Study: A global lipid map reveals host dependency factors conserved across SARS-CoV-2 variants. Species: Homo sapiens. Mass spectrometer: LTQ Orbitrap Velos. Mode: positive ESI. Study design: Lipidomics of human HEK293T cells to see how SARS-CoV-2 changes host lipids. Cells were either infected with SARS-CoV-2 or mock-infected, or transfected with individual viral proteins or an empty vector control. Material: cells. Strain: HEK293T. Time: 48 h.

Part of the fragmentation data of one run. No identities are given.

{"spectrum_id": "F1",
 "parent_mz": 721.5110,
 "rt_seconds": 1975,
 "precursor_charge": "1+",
 "ions": [[184.0431, 290], [352.9385, 247], [437.1630, 519], [557.3015, 337], [571.4696, 425], [581.4429, 266], [597.5413, 286], [639.4640, 999], [653.2751, 650], [661.5703, 395], [663.3764, 784], [698.4925, 288], [703.5383, 825], [704.4030, 280]]}

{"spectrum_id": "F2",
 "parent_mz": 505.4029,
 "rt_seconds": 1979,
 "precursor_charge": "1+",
 "ions": [[125.1461, 205], [311.1209, 169], [340.7115, 157], [405.4563, 208], [423.0594, 999], [437.2250, 641], [444.7870, 490], [445.5475, 296], [447.1068, 476], [459.7243, 155], [462.8615, 199], [487.4252, 710], [488.4153, 495], [489.3546, 240]]}

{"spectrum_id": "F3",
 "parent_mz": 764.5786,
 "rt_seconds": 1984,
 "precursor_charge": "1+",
 "ions": [[443.3986, 99], [595.6667, 100], [597.1794, 101], [607.5126, 133], [646.6765, 100], [663.3126, 229], [678.5300, 146], [679.4968, 291], [682.1732, 356], [683.1836, 100], [704.8641, 180], [720.5775, 118], [727.5961, 99], [746.3752, 999]]}

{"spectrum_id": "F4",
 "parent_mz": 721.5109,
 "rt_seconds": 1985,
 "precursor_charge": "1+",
 "ions": [[184.1151, 501], [383.1362, 290], [397.2284, 586], [437.1427, 610], [571.4106, 368], [581.1127, 301], [585.0703, 338], [639.4020, 999], [645.6658, 280], [653.1284, 683], [662.0023, 278], [663.3367, 459], [702.9362, 342], [704.8763, 338]]}

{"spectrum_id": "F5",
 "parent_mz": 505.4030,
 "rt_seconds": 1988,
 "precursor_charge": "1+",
 "ions": [[241.0094, 86], [307.2359, 96], [335.3432, 110], [393.0905, 85], [423.4424, 861], [433.5093, 147], [437.2567, 841], [443.5050, 196], [445.3188, 371], [447.2896, 543], [464.1283, 235], [487.4417, 999], [488.4790, 275], [491.1714, 119]]}

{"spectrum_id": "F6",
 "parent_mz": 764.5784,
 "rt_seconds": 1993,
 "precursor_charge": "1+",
 "ions": [[478.9515, 119], [615.0544, 177], [625.1323, 119], [663.4250, 206], [679.5137, 127], [682.2733, 352], [696.1099, 378], [697.0581, 159], [704.8710, 128], [705.6154, 207], [706.7302, 224], [720.6563, 128], [745.8876, 495], [746.6637, 999]]}

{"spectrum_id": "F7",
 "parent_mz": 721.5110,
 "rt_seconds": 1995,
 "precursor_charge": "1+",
 "ions": [[184.0931, 313], [397.2933, 223], [437.3543, 256], [557.0818, 273], [571.1149, 258], [581.6613, 323], [583.9709, 234], [609.1092, 213], [633.4730, 199], [639.1312, 999], [653.2547, 622], [661.2239, 223], [663.6144, 856], [703.4985, 790]]}

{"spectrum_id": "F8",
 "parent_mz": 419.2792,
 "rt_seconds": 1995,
 "ions": [[127.1211, 36], [149.0927, 83], [254.9603, 742], [269.0039, 999], [275.0945, 72], [289.2687, 24], [293.2878, 38], [301.3529, 38], [337.2604, 229], [351.1604, 44], [361.4000, 26], [377.4466, 37], [401.4943, 96], [402.3557, 24]]}

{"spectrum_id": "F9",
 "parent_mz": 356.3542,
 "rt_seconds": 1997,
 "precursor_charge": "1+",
 "ions": [[86.0542, 27], [106.1392, 71], [109.0946, 22], [119.1495, 38], [125.0357, 17], [249.2017, 47], [265.2593, 53], [274.2762, 116], [296.7589, 195], [298.3679, 16], [311.3674, 36], [314.3001, 175], [326.2242, 21], [338.3974, 999]]}

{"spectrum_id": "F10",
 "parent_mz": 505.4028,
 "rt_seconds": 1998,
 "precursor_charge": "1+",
 "ions": [[255.1032, 145], [299.2377, 110], [341.1125, 136], [355.0617, 296], [420.0378, 149], [423.1097, 999], [437.0696, 460], [445.1243, 301], [445.9521, 239], [447.0984, 341], [486.6787, 127], [487.5187, 356], [488.4889, 440], [496.9557, 227]]}

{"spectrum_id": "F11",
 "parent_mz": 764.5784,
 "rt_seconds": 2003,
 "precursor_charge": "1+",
 "ions": [[599.1701, 101], [614.8176, 130], [617.6113, 95], [624.4221, 172], [662.9634, 98], [663.6297, 146], [678.7274, 114], [681.9558, 156], [682.5945, 270], [696.4788, 181], [704.2565, 224], [705.4871, 114], [745.5122, 144], [746.6462, 999]]}

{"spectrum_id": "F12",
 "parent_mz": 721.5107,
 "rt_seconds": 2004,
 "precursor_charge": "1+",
 "ions": [[184.1450, 814], [387.2838, 334], [437.2231, 510], [571.0621, 319], [581.5319, 451], [636.5369, 281], [638.8933, 893], [639.6268, 494], [652.7185, 253], [653.4434, 936], [661.0893, 365], [663.5273, 590], [703.0242, 410], [703.6815, 999]]}

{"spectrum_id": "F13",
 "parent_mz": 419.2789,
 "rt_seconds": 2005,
 "ions": [[85.0976, 44], [127.1369, 53], [148.9928, 46], [187.0547, 53], [254.9842, 677], [268.9824, 999], [275.1031, 99], [293.2906, 40], [334.1048, 37], [336.9529, 223], [351.1573, 79], [359.3547, 49], [361.2989, 59], [401.4606, 117]]}

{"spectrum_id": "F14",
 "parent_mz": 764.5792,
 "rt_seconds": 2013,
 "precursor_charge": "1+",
 "ions": [[493.2693, 101], [519.0424, 91], [607.2165, 153], [624.2335, 110], [627.1166, 115], [663.4439, 200], [679.6753, 143], [682.3433, 223], [696.6826, 332], [704.7583, 255], [707.5624, 107], [728.5524, 100], [745.7717, 255], [746.6814, 999]]}

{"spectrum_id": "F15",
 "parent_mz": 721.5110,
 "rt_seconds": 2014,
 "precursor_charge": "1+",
 "ions": [[184.0990, 999], [397.2731, 429], [437.3107, 626], [465.3709, 228], [571.1542, 273], [595.3354, 485], [636.5303, 206], [639.0380, 907], [653.3094, 408], [661.1801, 333], [663.0953, 446], [663.7858, 598], [703.5651, 647], [704.5575, 232]]}

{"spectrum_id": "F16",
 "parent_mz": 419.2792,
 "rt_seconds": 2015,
 "ions": [[149.1129, 57], [253.8165, 49], [254.9347, 719], [265.2694, 29], [269.0005, 999], [275.2947, 57], [293.2235, 69], [334.1256, 28], [337.2461, 217], [351.0723, 69], [359.3547, 88], [361.1513, 42], [401.2522, 141], [402.4929, 37]]}

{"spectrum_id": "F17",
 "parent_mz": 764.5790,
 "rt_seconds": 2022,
 "ions": [[562.1588, 143], [614.3039, 101], [621.8548, 116], [649.4684, 115], [663.3701, 268], [676.8292, 120], [679.4982, 236], [682.3200, 261], [696.1129, 207], [704.0343, 184], [705.5174, 110], [706.4167, 172], [746.0923, 359], [746.6956, 999]]}

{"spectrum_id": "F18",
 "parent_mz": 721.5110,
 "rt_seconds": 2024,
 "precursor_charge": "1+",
 "ions": [[184.1436, 543], [397.3157, 284], [437.3418, 558], [571.2642, 324], [581.5852, 177], [597.7106, 227], [601.7183, 343], [639.1826, 999], [653.2676, 700], [661.6381, 449], [663.5583, 546], [675.4861, 224], [703.7230, 430], [704.5500, 171]]}

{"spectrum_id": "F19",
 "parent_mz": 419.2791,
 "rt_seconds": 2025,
 "ions": [[127.1468, 93], [149.0361, 79], [254.9712, 832], [268.9412, 999], [275.0641, 92], [301.2987, 50], [303.0205, 47], [333.9956, 38], [336.9715, 229], [351.0575, 132], [359.1847, 63], [361.3018, 52], [400.2765, 41], [401.3721, 153]]}

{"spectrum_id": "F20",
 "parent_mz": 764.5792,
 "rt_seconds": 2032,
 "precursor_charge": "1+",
 "ions": [[596.3620, 119], [614.9138, 123], [623.2535, 120], [638.6672, 111], [663.4592, 280], [679.4604, 182], [696.2323, 180], [702.4782, 132], [704.4982, 134], [705.6137, 202], [706.4403, 268], [745.5052, 410], [746.4982, 999], [747.6078, 204]]}

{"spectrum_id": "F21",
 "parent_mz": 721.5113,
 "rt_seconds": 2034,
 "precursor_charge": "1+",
 "ions": [[184.1345, 377], [312.3485, 134], [397.2882, 294], [437.3465, 283], [465.4350, 196], [533.4127, 143], [571.1229, 230], [581.2056, 178], [585.0364, 150], [636.3693, 181], [639.2118, 999], [653.4218, 179], [663.4453, 421], [702.7350, 235]]}

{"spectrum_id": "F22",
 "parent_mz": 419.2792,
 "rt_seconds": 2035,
 "ions": [[85.1198, 53], [149.0350, 53], [187.0883, 34], [254.9404, 843], [265.1039, 34], [267.8575, 36], [269.0128, 999], [293.2229, 46], [307.2778, 37], [334.1276, 34], [336.3195, 79], [337.1811, 237], [351.0312, 123], [401.4225, 136]]}

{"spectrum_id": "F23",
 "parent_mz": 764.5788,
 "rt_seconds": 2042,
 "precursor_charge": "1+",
 "ions": [[600.1631, 145], [622.2903, 132], [623.9114, 231], [624.6152, 134], [638.8848, 137], [663.3223, 190], [679.5737, 146], [682.2498, 662], [683.1339, 263], [701.4857, 246], [704.5106, 233], [706.0161, 285], [746.5109, 999], [747.4907, 147]]}
